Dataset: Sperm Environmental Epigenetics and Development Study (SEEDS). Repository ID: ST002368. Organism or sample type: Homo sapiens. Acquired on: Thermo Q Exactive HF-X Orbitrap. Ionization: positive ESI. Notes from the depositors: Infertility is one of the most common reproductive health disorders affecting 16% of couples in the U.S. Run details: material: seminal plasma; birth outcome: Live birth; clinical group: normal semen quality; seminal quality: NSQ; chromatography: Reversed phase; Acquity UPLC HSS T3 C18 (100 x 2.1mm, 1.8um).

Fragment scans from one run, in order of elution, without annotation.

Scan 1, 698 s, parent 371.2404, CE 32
Dominant [>50%] | 353.173
Minor [5-20%] | 245.149,283.133,322.954

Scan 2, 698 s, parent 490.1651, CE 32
Dominant [>50%] | 412.132,458.147
Major [20-50%] | 171.836,338.926,346.137

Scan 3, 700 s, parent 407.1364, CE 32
Dominant [>50%] | 185.011,203.021,389.130
Major [20-50%] | 131.001,263.058
Minor [5-20%] | 116.986,140.985,143.002,145.017,167.001,170.995,174.991,181.017,182.997,183.032,184.004,189.008,191.003,193.018,194.996,199.028,201.006,207.034,209.011,211.028,223.022,249.043,371.143

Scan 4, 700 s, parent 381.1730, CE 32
Dominant [>50%] | 100.112,299.200
Major [20-50%] | 215.145,263.176,281.189,335.092
Minor [5-20%] | 51.020,72.937,159.083,253.192,349.204,363.090

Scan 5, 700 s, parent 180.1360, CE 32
Dominant [>50%] | 84.960
Minor [5-20%] | 88.953,100.953,102.969,116.986,134.996
Trace [<5%] | 70.942,87.945,145.968,149.024

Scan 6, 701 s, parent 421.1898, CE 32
Dominant [>50%] | 389.163
Major [20-50%] | 371.152
Minor [5-20%] | 183.033,221.050,265.073,301.148,353.146,403.266,407.174
Trace [<5%] | 165.023,211.030,239.059,245.084,263.096,283.084,319.159,339.197

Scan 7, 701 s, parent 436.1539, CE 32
Dominant [>50%] | 390.163,404.162,418.160,421.162

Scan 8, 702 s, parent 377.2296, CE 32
Dominant [>50%] | 299.202,359.162
Major [20-50%] | 215.146,218.869,349.404,375.172

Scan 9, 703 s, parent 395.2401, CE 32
Dominant [>50%] | 239.123,377.163
Major [20-50%] | 209.117
Minor [5-20%] | 172.045,294.805,359.159,381.209

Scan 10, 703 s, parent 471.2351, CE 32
Dominant [>50%] | 471.237
Minor [5-20%] | 357.174,375.186,457.157
Trace [<5%] | 69.092,242.185

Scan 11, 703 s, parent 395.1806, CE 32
Dominant [>50%] | 239.126,377.165
Major [20-50%] | 209.115
Minor [5-20%] | 113.941,113.960,381.210

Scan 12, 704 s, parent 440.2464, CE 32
Dominant [>50%] | 301.219
Major [20-50%] | 148.042,275.201,280.809,283.206,297.817,309.809,397.901

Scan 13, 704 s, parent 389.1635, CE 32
Dominant [>50%] | 327.194,371.149
Major [20-50%] | 357.191,375.180
Minor [5-20%] | 63.057,85.916,165.022

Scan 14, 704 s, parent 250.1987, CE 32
Dominant [>50%] | 182.050,250.201
Minor [5-20%] | 54.082,62.054,69.070,84.960,98.984,194.049,203.899,206.980,221.906,232.075,232.189,236.993

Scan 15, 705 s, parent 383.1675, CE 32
Dominant [>50%] | 182.050,251.115,383.170
Major [20-50%] | 183.052,250.112
Minor [5-20%] | 121.063,123.042,137.057,182.081,194.050,195.052,216.907,301.208

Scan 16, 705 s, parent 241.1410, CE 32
Dominant [>50%] | 181.086,241.140
Major [20-50%] | 183.912
Minor [5-20%] | 57.070,84.959,105.034,182.939,201.922,208.982,209.113,223.094,227.023,227.937,229.000
Trace [<5%] | 95.085,99.080,121.100,163.146,194.966,196.916,203.930,209.152,223.164,229.918

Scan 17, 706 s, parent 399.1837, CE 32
Dominant [>50%] | 299.202
Major [20-50%] | 215.141,281.189,317.209,381.182
Minor [5-20%] | 71.085

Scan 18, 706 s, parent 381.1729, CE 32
Dominant [>50%] | 100.112,281.191,299.202
Major [20-50%] | 215.145,250.115,363.161
Minor [5-20%] | 101.116,135.880,145.100,169.103,182.050,189.093,263.181

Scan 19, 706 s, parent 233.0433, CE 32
Dominant [>50%] | 173.049,201.045
Major [20-50%] | 84.960,155.038,219.020
Minor [5-20%] | 56.966,99.081,100.991,171.007,175.003,183.034,186.999,189.017,191.060,205.011
Trace [<5%] | 115.008,127.008,156.992,205.075,219.065

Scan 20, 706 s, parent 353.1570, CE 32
Dominant [>50%] | 353.156
Trace [<5%] | 282.177,283.128,317.212,338.922

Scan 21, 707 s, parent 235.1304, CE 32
Dominant [>50%] | 235.129
Minor [5-20%] | 189.044,207.054
Trace [<5%] | 75.092,76.008,84.959,100.992,102.972,110.857,145.018,163.030,179.107,188.968,192.911,202.981,203.055,206.927,220.906

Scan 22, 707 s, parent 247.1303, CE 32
Dominant [>50%] | 247.130
Major [20-50%] | 219.026,233.041
Minor [5-20%] | 84.960,158.927,171.005,183.913,184.913,186.927,189.016,200.947,201.016,202.921,203.032,204.935,214.919,214.961,218.955,232.926,232.974
Trace [<5%] | 95.915,158.996,166.903,182.940,215.029,215.085,238.018

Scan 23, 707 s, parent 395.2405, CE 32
Dominant [>50%] | 395.244
Trace [<5%] | 117.936,335.049,377.242

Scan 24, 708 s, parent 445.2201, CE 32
Dominant [>50%] | 445.226
Minor [5-20%] | 54.459,66.250,79.054,89.446,90.294,100.793,132.726,190.308,427.201

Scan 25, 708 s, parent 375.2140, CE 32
Dominant [>50%] | 375.215
Minor [5-20%] | 357.202

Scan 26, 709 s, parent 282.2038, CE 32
Dominant [>50%] | 250.178,282.204

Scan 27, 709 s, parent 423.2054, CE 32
Dominant [>50%] | 391.179
Major [20-50%] | 329.142,373.168,409.190
Minor [5-20%] | 302.221,303.169,355.160
Trace [<5%] | 132.011,241.075,267.090,285.100,311.132,337.145,341.208,347.155

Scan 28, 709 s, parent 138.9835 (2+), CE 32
Dominant [>50%] | 50.295,56.534,142.423,200.266,277.663

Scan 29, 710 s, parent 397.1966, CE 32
Dominant [>50%] | 379.185,397.192
Minor [5-20%] | 339.189,357.202,361.174
Trace [<5%] | 299.120

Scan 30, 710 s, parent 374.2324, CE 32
Dominant [>50%] | 374.230
Minor [5-20%] | 190.086,191.094,204.102,247.157
Trace [<5%] | 106.066,129.070,131.073,138.055,139.064,144.082,145.088,151.063,158.098,176.071,177.078,178.088,191.132,202.160,205.111,218.120,244.130,248.164,249.766,272.171,328.230,356.213,357.207

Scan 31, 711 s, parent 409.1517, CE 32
Dominant [>50%] | 391.147
Major [20-50%] | 174.991,189.007,373.155
Minor [5-20%] | 62.942,140.984,142.100,158.996,167.006,167.038,170.996,183.036,185.012,191.040,199.026,203.020,209.013,211.028,221.046,225.043,229.034,237.040,265.075,329.147,347.131,359.195,377.208

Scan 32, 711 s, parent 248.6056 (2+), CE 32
Dominant [>50%] | 188.968,202.896,220.907
Major [20-50%] | 69.070,84.960,88.040,90.987,95.086,99.081,110.976,128.986,133.102,152.947,156.890,159.064,170.959,174.902,178.969,184.885,185.909,185.998,188.097,202.984,206.980,216.012,220.994,357.174,375.183

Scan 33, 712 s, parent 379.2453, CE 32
Dominant [>50%] | 379.246
Minor [5-20%] | 361.236

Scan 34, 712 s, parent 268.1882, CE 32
Dominant [>50%] | 250.178,268.189

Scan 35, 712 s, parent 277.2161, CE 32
Dominant [>50%] | 93.070,107.086,121.101,135.117,149.133
Major [20-50%] | 67.055,72.937,79.054,81.070,84.960,91.054,95.086,105.070,119.086,133.102,147.116,161.134,163.146,175.150,190.875,207.138,208.883,221.154,235.169,241.198,259.207
Minor [5-20%] | 69.070,217.198

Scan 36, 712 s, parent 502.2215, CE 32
Dominant [>50%] | 192.007,337.175,484.217
Major [20-50%] | 127.034,132.003,148.966,165.991,397.170,415.194

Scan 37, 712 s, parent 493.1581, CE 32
Dominant [>50%] | 284.154,354.136,372.143
Major [20-50%] | 76.974,302.779,406.131

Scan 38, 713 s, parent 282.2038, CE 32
Dominant [>50%] | 250.178,282.204

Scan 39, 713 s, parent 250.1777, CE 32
Dominant [>50%] | 250.178

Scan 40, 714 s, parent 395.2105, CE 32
Dominant [>50%] | 333.174
Major [20-50%] | 351.182,359.188,377.199
Minor [5-20%] | 64.044,302.791,341.181

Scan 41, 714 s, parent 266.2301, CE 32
Dominant [>50%] | 234.204
Minor [5-20%] | 237.909,266.231
Trace [<5%] | 84.960,219.899,248.220

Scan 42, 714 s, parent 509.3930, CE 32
Dominant [>50%] | 250.177,282.207
Major [20-50%] | 80.948
Minor [5-20%] | 214.236

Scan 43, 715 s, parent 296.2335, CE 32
Dominant [>50%] | 69.045
Major [20-50%] | 84.960,177.865,195.876,213.886,225.888,268.176,281.053,281.914,283.033,286.189
Minor [5-20%] | 72.937,180.888,201.865,208.885,219.878,251.865,256.175,265.020,266.993,269.876

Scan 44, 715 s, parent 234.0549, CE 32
Dominant [>50%] | 145.049,174.052,202.047
Major [20-50%] | 72.937,84.960,90.947,102.948,158.973,173.050,220.028,220.907
Minor [5-20%] | 71.929,143.986,156.041

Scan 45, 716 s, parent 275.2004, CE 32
Dominant [>50%] | 275.204
Minor [5-20%] | 81.070,84.960,91.055,93.070,95.086,105.070,119.086,121.102,131.086,133.102,145.102,147.117,159.118,161.133,257.192
Trace [<5%] | 67.055,69.070,83.085,107.086,109.102,117.070,157.102,173.134,183.118,220.882,239.181,260.904

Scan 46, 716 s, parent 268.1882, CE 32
Dominant [>50%] | 268.189
Major [20-50%] | 250.178
Trace [<5%] | 80.948,84.960,90.976,222.900

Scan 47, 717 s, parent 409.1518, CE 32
Dominant [>50%] | 373.142,391.151
Major [20-50%] | 80.948,185.011,189.004,225.043,265.071,315.183,319.083,345.133,347.126
Minor [5-20%] | 174.988,183.033,203.023

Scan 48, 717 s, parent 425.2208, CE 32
Dominant [>50%] | 331.157,393.196,411.205
Minor [5-20%] | 313.148,339.164,349.169,357.172,375.186,425.220
Trace [<5%] | 358.789,407.200

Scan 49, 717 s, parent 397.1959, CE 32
Dominant [>50%] | 379.186,397.196
Minor [5-20%] | 339.197,357.211,361.168
Trace [<5%] | 207.248,216.951

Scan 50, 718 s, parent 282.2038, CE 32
Dominant [>50%] | 250.178,282.204

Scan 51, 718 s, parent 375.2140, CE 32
Dominant [>50%] | 375.214
Trace [<5%] | 357.203
